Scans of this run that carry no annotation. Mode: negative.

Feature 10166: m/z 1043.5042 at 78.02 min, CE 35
393.288 29; 416.390 7; 534.244 82; 695.583 47; 748.224 29; 794.132 10; 925.345 17; 938.380 100; 965.545 13; 998.926 15; 1025.430 7; 1035.983 13

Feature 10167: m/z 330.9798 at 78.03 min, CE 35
268.093 2; 271.339 4; 272.213 4; 273.026 5; 287.159 3; 297.186 3; 300.191 3; 313.369 100; 315.176 6

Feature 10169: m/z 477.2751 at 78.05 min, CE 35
279.262 100

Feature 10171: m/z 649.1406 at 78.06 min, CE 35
257.092 2; 388.304 4; 427.109 3; 432.840 4; 458.347 3; 493.211 4; 569.538 3; 573.351 3; 590.370 3; 603.850 3; 605.576 19; 606.264 100; 606.976 3; 614.295 3; 630.385 3; 631.296 4

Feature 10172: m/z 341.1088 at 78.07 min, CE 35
113.022 7; 119.014 5; 143.063 4; 160.955 5; 178.943 44; 183.041 2; 197.075 2; 213.130 2; 253.294 3; 279.351 34; 283.077 3; 295.306 18; 296.249 4; 297.280 17; 305.309 20; 322.329 9; 323.276 100

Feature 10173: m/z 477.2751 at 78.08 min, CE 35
279.243 49; 280.263 100

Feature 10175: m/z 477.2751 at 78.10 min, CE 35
279.244 32; 280.263 100

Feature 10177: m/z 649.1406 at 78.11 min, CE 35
381.217 3; 382.314 3; 406.493 2; 419.123 2; 437.050 2; 536.791 4; 563.858 3; 569.274 2; 582.177 2; 587.427 4; 590.962 4; 591.665 2; 606.130 100; 613.274 2; 631.132 3; 632.180 6

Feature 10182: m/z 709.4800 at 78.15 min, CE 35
277.055 3; 279.280 100; 280.311 35; 447.259 11; 448.322 3; 477.288 4; 626.535 3; 663.807 2; 691.211 2; 692.488 6

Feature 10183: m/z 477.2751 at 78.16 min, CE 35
279.318 65; 280.281 100; 405.270 3; 435.169 3; 461.292 5

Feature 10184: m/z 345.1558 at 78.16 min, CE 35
112.879 7; 125.070 6; 142.960 5; 158.814 6; 161.012 43; 167.047 4; 183.095 100; 199.140 4; 215.151 6; 228.995 4; 243.132 6; 254.862 6; 271.089 4; 281.084 4; 283.272 5; 285.270 9; 301.215 16; 303.234 4; 309.141 5; 311.242 12; 327.290 65; 328.279 7

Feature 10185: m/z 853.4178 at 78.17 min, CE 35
431.257 18; 541.156 20; 679.700 19; 680.607 17; 705.003 16; 717.400 52; 719.285 24; 735.512 64; 749.462 51; 757.619 31; 761.470 25; 763.503 28; 765.341 18; 768.921 34; 773.500 41; 793.063 69; 806.723 19; 809.442 28; 819.848 42; 821.579 34; 834.397 26; 835.294 100

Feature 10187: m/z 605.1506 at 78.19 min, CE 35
268.166 3; 269.046 100; 311.095 5; 443.193 6; 455.139 3; 473.256 33; 545.224 34; 563.193 65

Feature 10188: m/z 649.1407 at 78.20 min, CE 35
602.999 3; 605.208 100

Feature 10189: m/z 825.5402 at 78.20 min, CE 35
765.789 20; 766.557 100

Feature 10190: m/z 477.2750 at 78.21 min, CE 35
279.303 55; 281.266 100; 405.295 2; 435.505 3; 461.202 3

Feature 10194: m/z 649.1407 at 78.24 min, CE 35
605.185 100

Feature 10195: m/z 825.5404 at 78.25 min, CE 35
277.142 3; 765.372 10; 766.435 100

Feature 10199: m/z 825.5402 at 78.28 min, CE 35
765.409 100

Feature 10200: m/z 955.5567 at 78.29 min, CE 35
291.123 11; 484.276 7; 644.936 15; 699.675 14; 700.741 18; 749.332 25; 821.271 9; 830.779 16; 834.624 33; 837.432 100; 855.678 12; 859.123 30; 863.400 25; 868.032 13; 881.674 35; 882.960 46; 893.709 28; 895.465 87; 911.233 11; 912.072 23; 937.410 45; 938.074 10

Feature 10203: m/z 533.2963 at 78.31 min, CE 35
191.154 7; 251.269 55; 253.225 9; 268.873 4; 329.339 3; 385.140 3; 411.326 3; 414.780 7; 416.378 4; 441.446 3; 447.348 2; 459.186 12; 461.682 2; 487.067 100; 489.018 3; 501.376 4; 512.997 2

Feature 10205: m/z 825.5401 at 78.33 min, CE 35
765.445 100

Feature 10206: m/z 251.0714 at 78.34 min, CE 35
96.989 5; 163.204 8; 169.103 8; 179.226 11; 190.901 5; 193.030 10; 194.143 13; 195.114 12; 207.019 100; 208.055 24; 215.079 8; 223.252 64; 223.912 8; 225.079 6; 233.292 49

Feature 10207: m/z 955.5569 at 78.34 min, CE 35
397.422 17; 563.498 13; 624.507 50; 699.200 32; 700.542 16; 701.796 11; 703.574 36; 749.511 20; 808.753 24; 821.398 14; 837.498 39; 851.108 43; 857.522 22; 873.075 69; 879.690 58; 893.657 6; 895.318 100; 911.405 30; 936.359 16; 937.290 26; 939.972 21

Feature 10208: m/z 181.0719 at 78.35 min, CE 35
58.992 5; 70.998 4; 72.980 2; 84.951 4; 89.020 28; 100.925 42; 112.991 11; 115.044 5; 118.943 34; 131.000 13; 143.038 12; 148.971 10; 160.884 8; 163.070 100

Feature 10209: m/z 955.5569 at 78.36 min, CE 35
343.102 7; 626.308 100; 654.460 11; 838.499 27; 848.637 16; 866.335 11; 868.236 19; 869.688 17; 872.357 8; 875.815 8; 894.616 29; 896.331 8; 912.060 28; 924.473 10; 937.089 29; 938.411 31

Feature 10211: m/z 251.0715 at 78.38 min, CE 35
121.136 6; 150.895 19; 152.058 6; 163.131 8; 173.174 5; 179.976 6; 189.185 11; 193.054 14; 193.970 6; 195.235 6; 206.132 10; 207.176 69; 208.238 32; 209.170 53; 222.030 18; 223.117 100; 233.160 77; 235.163 21; 236.116 7

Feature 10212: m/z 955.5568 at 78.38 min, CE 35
346.174 7; 423.013 11; 620.242 8; 838.249 100; 849.541 13; 856.949 25; 860.497 12; 882.756 19; 888.687 17; 898.030 16; 938.650 7; 941.145 21

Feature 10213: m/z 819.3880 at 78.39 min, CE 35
298.912 2; 477.194 100; 497.071 3; 537.477 4; 538.354 17; 557.393 6; 591.112 5; 703.414 9; 714.883 3; 720.243 5; 728.917 3; 733.865 6; 755.169 8; 755.828 4; 757.330 4; 758.993 10; 772.641 10; 773.411 20; 777.624 4; 787.341 4; 800.790 5; 802.103 7

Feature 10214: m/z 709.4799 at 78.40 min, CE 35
279.245 100; 280.311 45; 430.948 3; 447.285 10; 448.286 6; 477.249 3; 626.126 4; 633.460 3; 650.461 2; 667.820 2; 691.911 3

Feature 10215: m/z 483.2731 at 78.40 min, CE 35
152.964 13; 226.855 6; 245.125 4; 255.255 100; 349.178 4; 439.448 3; 451.194 8; 465.386 9

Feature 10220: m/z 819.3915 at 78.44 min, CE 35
279.220 86; 353.148 11; 475.222 8; 477.114 100; 478.273 7; 513.492 8; 538.206 14; 539.130 22; 591.368 8; 617.990 7; 622.754 12; 713.072 5; 755.212 16; 758.172 18; 772.368 17; 773.587 54; 799.111 23; 801.051 49; 802.247 21

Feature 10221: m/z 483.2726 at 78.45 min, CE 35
152.946 96; 174.123 14; 201.180 11; 226.987 100; 245.182 17; 349.271 15; 351.247 11; 353.365 15; 391.164 11; 395.276 19; 409.147 17; 420.798 14; 421.448 17; 423.329 25; 425.482 21; 437.017 28; 438.389 9; 439.356 16; 448.298 12; 451.294 92; 464.485 11; 465.248 63

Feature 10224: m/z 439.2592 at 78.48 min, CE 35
197.074 2; 241.206 100; 421.391 2

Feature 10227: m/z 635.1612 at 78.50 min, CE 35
284.107 14; 299.181 100; 341.237 7; 473.034 3; 503.290 5; 542.968 2; 575.213 17; 589.212 2; 593.186 17

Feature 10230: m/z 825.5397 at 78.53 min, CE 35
459.474 2; 476.857 13; 485.344 4; 597.569 2; 647.488 3; 681.073 4; 713.303 2; 727.223 4; 740.734 2; 742.856 7; 749.512 2; 762.869 22; 765.589 4; 766.521 19; 767.491 100; 781.382 12; 793.219 2; 809.122 3

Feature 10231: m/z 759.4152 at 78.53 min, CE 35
335.261 23; 398.197 31; 410.162 70; 436.228 22; 446.531 21; 479.530 36; 518.102 26; 584.969 29; 617.057 39; 632.573 28; 653.665 32; 655.453 39; 664.168 32; 674.912 78; 712.063 33; 713.011 57; 713.634 96; 714.995 100; 720.781 24; 741.165 69; 742.552 47; 751.601 39

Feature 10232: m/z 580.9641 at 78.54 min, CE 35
218.997 30; 280.906 67; 319.217 33; 331.134 23; 371.782 44; 381.121 66; 405.277 26; 443.450 34; 445.406 66; 518.653 32; 520.175 39; 522.023 33; 523.845 22; 527.108 27; 532.731 29; 534.214 27; 535.443 38; 536.394 69; 537.365 79; 545.594 34; 546.326 41; 562.278 100

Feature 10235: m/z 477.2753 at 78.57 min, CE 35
279.230 100

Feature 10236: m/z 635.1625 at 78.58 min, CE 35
284.083 30; 285.241 3; 299.139 100; 341.150 4; 489.265 2; 502.878 3; 575.156 28; 591.321 3; 593.267 38; 617.505 9

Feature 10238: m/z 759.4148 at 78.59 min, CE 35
338.181 10; 347.152 18; 375.255 10; 382.962 9; 427.277 22; 446.793 17; 479.575 10; 563.599 18; 583.245 8; 629.173 10; 635.312 16; 644.060 29; 674.999 29; 679.052 24; 685.392 12; 695.045 45; 696.261 9; 699.665 8; 713.260 100; 728.608 14; 736.637 27; 740.770 26

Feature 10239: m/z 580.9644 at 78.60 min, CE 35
269.134 40; 281.053 100; 311.059 18; 324.208 25; 331.106 46; 380.954 18; 431.323 33; 462.996 29; 476.903 21; 478.297 28; 485.031 21; 487.954 46; 507.176 23; 520.057 24; 521.622 23; 528.138 20; 534.247 59; 535.064 37; 536.137 50; 536.992 20; 562.227 35; 563.536 21

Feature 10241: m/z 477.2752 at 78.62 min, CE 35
279.254 100

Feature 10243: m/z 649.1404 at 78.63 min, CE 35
267.150 4; 304.965 2; 357.197 5; 545.316 4; 561.615 3; 569.572 5; 597.972 3; 601.464 4; 603.148 3; 604.107 2; 605.781 55; 606.403 100; 612.147 5; 631.119 5; 632.648 6

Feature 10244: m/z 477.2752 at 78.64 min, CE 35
280.254 100

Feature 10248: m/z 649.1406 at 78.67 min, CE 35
377.263 4; 524.287 2; 546.268 3; 606.273 100; 614.084 3; 629.877 2; 631.143 4; 632.051 3; 632.824 4; 635.123 3

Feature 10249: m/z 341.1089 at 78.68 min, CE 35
101.075 7; 113.074 10; 118.970 9; 131.025 8; 143.068 14; 160.920 11; 178.965 100; 183.052 3; 184.117 3; 185.090 3; 204.223 3; 253.316 3; 255.308 4; 267.285 3; 279.248 28; 281.153 3; 295.342 13; 305.210 18; 322.297 9; 323.346 89; 325.263 20; 326.158 5

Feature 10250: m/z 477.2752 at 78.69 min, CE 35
215.054 2; 279.344 49; 280.250 100; 460.384 3

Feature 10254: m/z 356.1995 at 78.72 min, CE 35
135.012 11; 136.154 17; 188.145 39; 189.217 6; 205.247 20; 213.197 17; 214.158 80; 215.050 10; 220.221 23; 240.188 6; 269.225 4; 271.051 5; 273.145 4; 276.120 5; 299.112 8; 309.342 9; 312.101 5; 328.133 48; 337.284 20; 338.327 100; 340.251 9; 341.101 22

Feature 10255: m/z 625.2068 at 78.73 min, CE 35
313.312 2; 487.238 100; 579.071 4; 581.130 3

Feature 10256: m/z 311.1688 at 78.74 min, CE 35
182.966 100; 184.129 10; 197.071 11; 198.131 3; 223.273 3; 225.226 3; 226.268 2; 249.251 4; 253.150 4; 265.040 3; 267.164 15; 268.047 4; 283.202 3; 293.218 30; 295.166 2

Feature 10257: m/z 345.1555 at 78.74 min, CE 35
100.936 9; 112.890 10; 147.123 3; 159.071 6; 161.025 63; 183.148 100; 233.098 2; 257.170 2; 270.306 5; 271.089 5; 281.013 12; 283.297 8; 284.818 6; 301.078 30; 302.062 3; 306.950 2; 309.190 10; 314.956 3; 325.042 2; 326.958 29

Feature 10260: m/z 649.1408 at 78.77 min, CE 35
605.120 100; 617.921 3; 630.581 3

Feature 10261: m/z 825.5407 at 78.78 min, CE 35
765.706 11; 766.533 100

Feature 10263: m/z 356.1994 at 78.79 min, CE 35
137.100 5; 165.146 3; 188.157 36; 189.142 7; 202.128 9; 205.049 34; 213.969 93; 215.130 17; 220.170 12; 241.030 5; 242.847 5; 247.056 5; 271.173 10; 272.191 3; 281.059 4; 282.076 6; 299.047 10; 312.321 9; 328.225 33; 338.260 100; 339.288 11; 341.328 34

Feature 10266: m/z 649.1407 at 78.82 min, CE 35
588.179 3; 589.092 2; 605.120 100

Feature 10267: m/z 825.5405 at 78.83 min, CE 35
765.953 35; 766.570 100; 780.448 5

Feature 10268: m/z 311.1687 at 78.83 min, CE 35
170.086 11; 171.073 2; 182.967 100; 184.045 14; 197.069 7; 247.042 5; 249.134 3; 267.135 11; 268.216 7; 283.260 3; 293.255 26; 295.308 2

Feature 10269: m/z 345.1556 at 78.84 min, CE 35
112.964 3; 142.993 3; 158.964 3; 161.057 50; 183.067 100; 225.182 4; 242.926 3; 247.114 3; 255.177 4; 257.116 7; 268.246 2; 269.318 4; 281.164 7; 287.068 4; 301.057 22; 326.300 5; 327.226 48

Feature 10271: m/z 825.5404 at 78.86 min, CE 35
765.419 100

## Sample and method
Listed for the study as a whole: Petroselinum crispum, blank sample
Acquired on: LTQ-FT (Thermo Fisher Scientific)
Sample: treatment: greenhouse grown, 15N labeled; cultivar: Paramount; tissue: shoot; organism: Petroselinum crispum
Data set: LC-MS analysis of parsley
